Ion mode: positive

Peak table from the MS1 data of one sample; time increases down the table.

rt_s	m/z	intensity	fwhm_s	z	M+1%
671	113.015	1.9e1	5	-	-
671	130.008	1.6e1	9	-	-
672	115.968	2.3e1	2	-	-
672	632.184	2.7e1	4	-	-
673	696.410	1.8e1	5	-	-
673	241.889	1.3e1	7	-	-
673	130.964	1.8e1	4	-	-
673	287.631	1.2e1	7	-	-
674	139.987	3.2e1	4	-	-
674	601.275	1.1e1	3	-	-
674	568.229	2.2e1	5	-	-
675	505.254	5.6e1	23	-	-
675	355.286	2.7e1	7	-	-
675	165.982	1.3e1	3	-	-
676	596.315	1.5e1	8	-	-
676	354.273	4.3e1	3	-	-
676	186.963	3.5e1	4	-	-
677	154.999	1.7e1	6	-	-
677	528.241	1.0e1	6	-	-
677	546.359	3.1e1	10	-	-
677	527.230	2.9e1	9	-	-
678	632.199	2.3e1	3	-	-
678	112.965	1.1e1	5	-	-
678	482.321	2.0e1	6	-	-
679	563.193	1.9e1	3	-	-
680	143.963	2.1e1	6	-	-
680	523.291	5.8e1	7	-	-
680	580.281	4.6e1	5	-	-
680	524.288	2.4e1	4	-	-
680	338.277	1.6e1	3	-	-
680	291.197	1.2e1	6	-	-
681	471.156	1.9e1	5	-	-
681	577.206	1.6e1	3	-	-
681	263.241	1.5e1	3	-	-
681	287.118	1.0e1	3	-	-
681	165.980	1.0e1	7	-	-
682	497.310	4.3e1	3	-	-
682	130.008	1.1e1	9	-	-
682	139.989	4.1e1	8	-	-
682	574.267	1.2e1	4	-	-
682	984.549	1.1e1	7	-	-
683	184.986	3.1e1	12	-	-
683	139.991	3.2e1	8	-	-
683	275.199	2.2e1	4	-	-
684	632.189	2.8e1	8	-	-
684	111.521	2.4e1	19	-	-
684	259.204	2.1e1	5	-	-
684	452.242	4.7e1	8	-	-
684	633.185	3.8e1	5	-	-
684	637.192	2.0e1	8	-	-
685	633.204	4.2e1	7	-	-
685	546.351	3.4e1	5	-	-
685	141.958	2.7e1	5	-	-
685	619.246	2.3e1	6	-	-
685	288.629	2.1e1	6	-	-
685	287.123	1.5e1	4	-	-
685	635.201	4.6e1	17	-	-
685	115.966	1.9e1	12	-	-
685	293.206	1.8e1	5	-	-
685	113.015	1.6e1	13	-	-
685	523.842	1.3e1	3	-	-
685	481.290	1.2e1	7	-	-
685	410.211	1.0e1	5	-	-
686	581.287	2.5e1	5	-	-
686	636.195	1.6e1	6	-	-
686	440.261	1.0e1	4	-	-
686	632.209	3.3e1	4	-	-
686	130.970	2.0e1	14	-	-
686	701.382	1.8e1	9	-	-
687	480.302	5.1e1	6	-	-
687	130.966	2.6e1	7	-	-
687	498.312	2.2e1	8	-	-
687	259.210	1.8e1	3	-	-
687	993.609	1.5e1	3	-	-
687	469.239	6.0e1	6	-	-
687	139.985	3.7e1	8	-	-
687	561.382	2.9e1	11	-	-
687	619.266	2.1e1	7	-	-
687	262.231	1.7e1	6	-	-
688	128.952	3.3e1	12	-	-
688	154.992	2.1e1	8	-	-
689	568.225	4.4e1	3	-	-
689	561.368	3.3e1	6	-	-
689	471.253	2.4e1	6	-	-
689	732.300	9.2e0	5	-	-
689	539.277	3.2e1	5	-	-
689	544.271	2.3e1	6	2	56
689	701.364	2.0e1	6	-	-
689	111.982	1.4e1	8	-	-
689	570.229	1.3e1	5	-	-
690	355.279	2.9e1	5	-	-
690	1074.500	1.1e1	4	-	-
690	141.982	2.5e1	6	-	-
690	573.239	1.5e1	7	-	-
690	982.552	1.4e1	4	-	-
690	144.985	1.1e1	8	-	-
691	184.989	2.9e1	8	-	-
691	1051.624	2.6e1	5	-	-
691	511.252	2.5e1	4	-	-
691	545.782	1.4e1	7	-	-
691	101.071	1.2e1	8	-	-
691	533.353	3.3e1	6	-	-
691	263.242	1.9e1	6	-	-
692	480.291	4.4e1	8	-	-
692	571.235	2.9e1	14	-	-
693	158.960	5.6e1	5	-	-
693	525.252	1.2e1	4	-	-
693	336.260	4.2e1	8	-	-
694	154.998	2.2e1	4	-	-
694	992.599	1.9e1	6	-	-
694	139.989	4.2e1	4	-	-
694	130.967	2.4e1	6	-	-
694	544.261	1.6e1	4	-	-
695	100.012	9.6e0	4	-	-
695	546.354	5.3e1	5	-	-
696	538.294	5.1e1	2	-	-
696	569.243	2.8e1	5	-	-
696	480.291	4.9e1	3	-	-
697	507.265	3.8e1	3	-	-
697	527.245	2.3e1	8	-	-
697	452.236	2.3e1	3	-	-
697	101.069	1.2e1	12	-	-
697	143.955	1.9e1	4	-	-
697	470.227	1.8e1	5	-	-
698	505.242	2.4e1	5	-	-
698	405.263	1.9e1	8	-	-
698	275.199	1.6e1	3	-	-
699	113.014	1.8e1	13	-	-
700	523.295	3.9e1	5	-	-
700	580.286	3.0e1	3	-	-
700	143.962	2.7e1	7	-	-
700	288.628	1.5e1	5	-	-
700	619.267	2.5e1	5	-	-
701	145.957	1.0e1	3	-	-
701	651.208	1.7e1	3	-	-
702	184.986	2.3e1	8	-	-
703	597.299	4.5e1	23	1	39
703	569.223	2.5e1	5	-	-
703	538.295	4.2e1	6	-	-
703	635.195	2.3e1	11	-	-
703	286.125	1.5e1	5	-	-
703	651.223	1.2e1	3	-	-
704	261.225	6.2e1	11	-	-
704	313.274	1.4e1	5	-	-
704	141.962	4.2e1	8	-	-
704	139.993	4.1e1	4	-	-
704	489.248	2.9e1	4	-	-
706	280.237	3.7e1	7	-	-
706	141.000	1.5e1	3	-	-
707	454.293	3.0e1	3	-	-
707	130.967	2.4e1	17	-	-
708	113.965	4.3e1	30	-	-
709	523.280	3.7e1	8	-	-
709	433.236	4.8e1	5	-	-
709	165.992	1.3e1	4	-	-
710	184.986	2.9e1	7	-	-
710	415.232	2.1e1	3	-	-
710	111.983	1.6e1	6	-	-
710	434.233	1.4e1	5	-	-
711	158.002	2.5e1	10	-	-
711	117.962	1.3e1	7	-	-
711	154.993	1.1e1	2	-	-
711	523.285	3.8e1	5	-	-
711	489.254	3.2e1	7	-	-
711	111.521	2.9e1	25	-	-
712	280.237	3.2e1	4	-	-
712	471.238	1.7e1	5	-	-
713	497.339	2.6e1	4	-	-
713	142.993	1.2e1	5	-	-
713	128.953	2.5e1	21	-	-
714	454.294	3.6e1	3	-	-
714	572.436	3.2e1	6	-	-
714	241.881	2.2e1	5	-	-
714	616.479	1.1e1	4	-	-
715	471.252	1.8e1	3	-	-
715	112.956	1.1e1	6	-	-
715	182.968	2.7e1	8	-	-
715	130.008	1.5e1	6	-	-
716	446.312	1.6e1	5	-	-
716	485.384	2.4e1	8	-	-
717	433.237	5.7e1	5	-	-
717	112.518	2.3e1	12	-	-
717	128.952	2.1e1	10	-	-
717	455.213	2.0e1	5	-	-
717	111.518	3.4e1	11	-	-
717	140.997	2.2e1	9	-	-
718	291.255	3.4e1	6	-	-
718	533.362	2.2e1	6	-	-
718	112.515	1.6e1	6	-	-
718	100.013	1.2e1	10	-	-
718	528.405	4.5e1	5	-	-
718	503.350	1.4e1	4	-	-
719	415.224	1.9e1	4	-	-
719	499.394	1.1e1	5	-	-
720	165.992	1.7e1	4	-	-
720	482.404	9.1e0	3	-	-
720	143.961	3.3e1	11	-	-
720	486.143	1.1e1	5	-	-
721	468.381	5.1e1	12	-	-
722	468.387	3.5e1	10	-	-
723	396.329	5.6e1	11	-	-
723	111.520	4.0e1	7	-	-
723	441.360	2.2e1	7	-	-
723	433.231	6.1e1	9	-	-
723	394.347	2.6e1	6	-	-
723	115.963	2.3e1	6	-	-
723	467.347	1.9e1	5	-	-
723	459.332	1.8e1	4	-	-
723	511.378	1.5e1	10	-	-
724	445.308	5.2e1	6	-	-
724	579.281	4.6e1	5	-	-
724	139.989	4.8e1	21	-	-
724	291.251	4.1e1	2	-	-
724	277.181	3.7e1	3	-	-
724	111.981	1.8e1	3	-	-
724	481.372	1.2e1	4	-	-
725	467.355	2.0e1	6	-	-
725	573.437	1.4e1	4	-	-
725	415.303	3.7e1	15	-	-
725	542.426	1.5e1	5	-	-
726	396.331	6.1e1	7	-	-
726	436.281	2.5e1	14	-	-
726	358.267	1.7e1	4	-	-
726	528.409	5.0e1	4	-	-
726	158.011	1.8e1	3	-	-
727	100.509	4.3e1	29	-	-
727	349.288	3.8e1	5	-	-
727	130.971	1.7e1	6	-	-
728	489.332	2.5e1	4	-	-
728	416.303	2.1e1	3	-	-
728	367.318	1.5e1	5	-	-
728	141.964	5.4e1	4	-	-
728	313.240	4.2e1	4	-	-
728	371.278	4.1e1	7	-	-
728	322.290	2.0e1	9	-	-
728	158.001	1.9e1	11	-	-
728	140.994	1.8e1	5	-	-
728	533.372	1.6e1	4	-	-
728	350.308	1.4e1	6	-	-
728	100.011	1.2e1	12	-	-
729	130.009	1.4e1	9	-	-
729	513.295	1.3e1	4	-	-
729	144.969	9.1e0	4	-	-
729	158.964	5.1e1	16	-	-
729	433.239	4.4e1	9	-	-
729	485.380	2.7e1	5	-	-
729	241.890	1.6e1	5	-	-
729	518.320	1.6e1	5	-	-
730	352.304	3.0e1	4	-	-
730	397.330	1.4e1	4	-	-
730	394.349	3.0e1	14	-	-
730	262.150	1.8e1	5	-	-
730	223.987	1.3e1	5	-	-
730	595.245	1.0e1	5	-	-
731	381.336	2.7e1	11	-	-
731	532.372	1.0e1	3	-	-
732	143.964	4.4e1	5	-	-
732	349.295	3.3e1	4	-	-
732	141.959	4.0e1	4	-	-
732	112.518	2.5e1	14	-	-
732	156.989	1.4e1	4	-	-
733	349.299	3.0e1	3	-	-
733	112.520	2.4e1	4	-	-
734	110.018	3.5e1	70	-	-
734	297.140	1.7e1	5	-	-
734	438.377	1.6e1	3	-	-
735	350.317	2.6e1	5	-	-
735	518.316	1.6e1	7	-	-
735	100.014	1.1e1	5	-	-
735	371.275	3.3e1	4	-	-
735	513.311	1.4e1	4	-	-
735	178.986	1.2e1	7	-	-
736	277.183	5.3e1	4	-	-
736	101.070	1.4e1	7	-	-
736	275.637	1.0e1	4	-	-
736	621.276	1.0e1	4	-	-
737	498.352	5.5e1	6	-	-
737	415.226	3.7e1	11	-	-
737	112.516	2.1e1	4	-	-
737	579.295	4.9e1	5	-	-
737	182.966	2.0e1	5	-	-
737	393.320	1.5e1	4	-	-
738	158.961	4.8e1	6	-	-
738	424.348	1.1e1	4	-	-
738	295.219	1.3e1	4	-	-
739	380.339	1.9e1	5	-	-
739	327.255	1.5e1	5	-	-
739	130.966	1.6e1	8	-	-
739	410.348	1.4e1	3	-	-
740	137.965	1.2e1	8	-	-
740	165.989	1.2e1	7	-	-
740	112.519	2.4e1	7	-	-
741	277.223	2.2e1	4	-	-
741	100.014	1.1e1	3	-	-
741	111.977	1.1e1	3	-	-
742	139.990	5.4e1	17	-	-
742	352.325	1.4e1	6	-	-
742	140.995	2.5e1	11	-	-
742	147.965	9.8e0	4	-	-
743	241.880	1.6e1	5	-	-
743	380.330	1.5e1	6	-	-
743	241.887	1.9e1	5	-	-
744	182.962	2.3e1	6	-	-
744	184.987	3.5e1	14	-	-
745	600.463	1.0e1	3	-	-
745	112.516	1.9e1	6	-	-
746	130.969	2.0e1	3	-	-
747	223.985	1.7e1	3	-	-
747	158.964	4.9e1	16	-	-
747	145.952	1.8e1	11	-	-
748	433.235	3.3e1	6	-	-
748	100.010	1.7e1	3	-	-
749	263.239	1.3e1	5	-	-
749	139.988	5.7e1	9	-	-
749	223.988	1.6e1	5	-	-
750	101.072	1.2e1	13	-	-
750	145.956	1.9e1	4	-	-
751	182.960	2.4e1	4	-	-
751	524.342	2.3e1	7	-	-
752	415.217	1.8e1	5	-	-
752	517.382	1.7e1	4	-	-
752	117.954	1.0e1	6	-	-
752	144.979	1.0e1	6	-	-
753	137.966	1.5e1	8	-	-
753	101.510	1.2e1	4	-	-
754	141.983	2.8e1	4	-	-
754	263.235	1.5e1	6	-	-
755	512.415	3.3e1	13	-	-
757	158.959	3.6e1	5	-	-
757	149.023	3.1e1	7	-	-
757	556.447	1.8e1	9	-	-
757	117.962	1.1e1	3	-	-
757	139.991	5.2e1	5	-	-
758	143.962	4.3e1	23	-	-
758	241.883	3.2e1	4	-	-
758	473.345	2.5e1	3	-	-
758	451.355	1.4e1	3	-	-
758	178.991	1.0e1	4	-	-
759	100.510	4.1e1	9	-	-
759	468.385	3.4e1	11	-	-
759	424.365	1.3e1	5	-	-
759	546.317	1.8e1	5	-	-
759	145.952	1.6e1	4	-	-
760	100.013	1.7e1	13	-	-
760	495.386	1.0e1	3	-	-
760	142.993	1.0e1	6	-	-
760	279.158	1.0e1	4	-	-
761	112.518	2.7e1	16	-	-
761	546.317	1.8e1	5	1	39
762	149.025	2.9e1	3	-	-
762	588.357	2.1e1	6	-	-
763	130.007	1.0e1	6	-	-
764	158.964	4.3e1	22	-	-
764	115.966	2.8e1	60	-	-
764	622.379	1.6e1	4	-	-
764	223.986	1.5e1	4	-	-
764	241.888	2.5e1	4	-	-
764	125.974	9.8e0	6	-	-
765	186.976	3.0e1	4	-	-
765	101.075	1.6e1	3	-	-
765	101.008	1.1e1	6	-	-
765	468.391	3.3e1	6	-	-
766	438.381	1.8e1	5	-	-
767	394.352	1.2e1	6	-	-
767	110.019	3.0e1	17	-	-
767	141.955	2.7e1	5	-	-
767	117.961	1.0e1	6	-	-
767	471.239	1.0e1	3	-	-
768	112.519	2.9e1	10	-	-
768	556.427	1.0e1	5	-	-
768	565.193	1.5e1	4	-	-
768	154.996	9.1e0	2	-	-
769	622.346	1.0e1	5	-	-
769	385.293	3.8e1	6	-	-
770	184.986	4.2e1	7	-	-
770	117.958	1.4e1	3	-	-
770	565.203	1.5e1	6	-	-
770	140.955	1.2e1	4	-	-
771	509.283	3.8e1	9	-	-
771	407.336	1.9e1	5	-	-
771	154.969	1.7e1	5	-	-
772	158.003	1.6e1	3	-	-
772	128.954	1.5e1	14	-	-
772	380.338	1.4e1	5	-	-
772	110.016	2.4e1	3	-	-
772	100.011	1.4e1	10	-	-
773	338.276	3.8e1	8	-	-
773	113.967	3.4e1	12	-	-
773	491.281	2.6e1	8	-	-
773	101.509	1.4e1	5	-	-
773	473.255	2.1e1	4	-	-
773	101.073	1.9e1	10	-	-
773	165.987	1.8e1	8	-	-
774	115.966	2.6e1	11	-	-
774	531.259	2.0e1	4	-	-
774	144.978	1.3e1	6	-	-
774	142.993	1.2e1	5	-	-
774	112.960	1.0e1	3	-	-
775	363.308	3.1e1	7	-	-
775	394.341	2.7e1	4	-	-
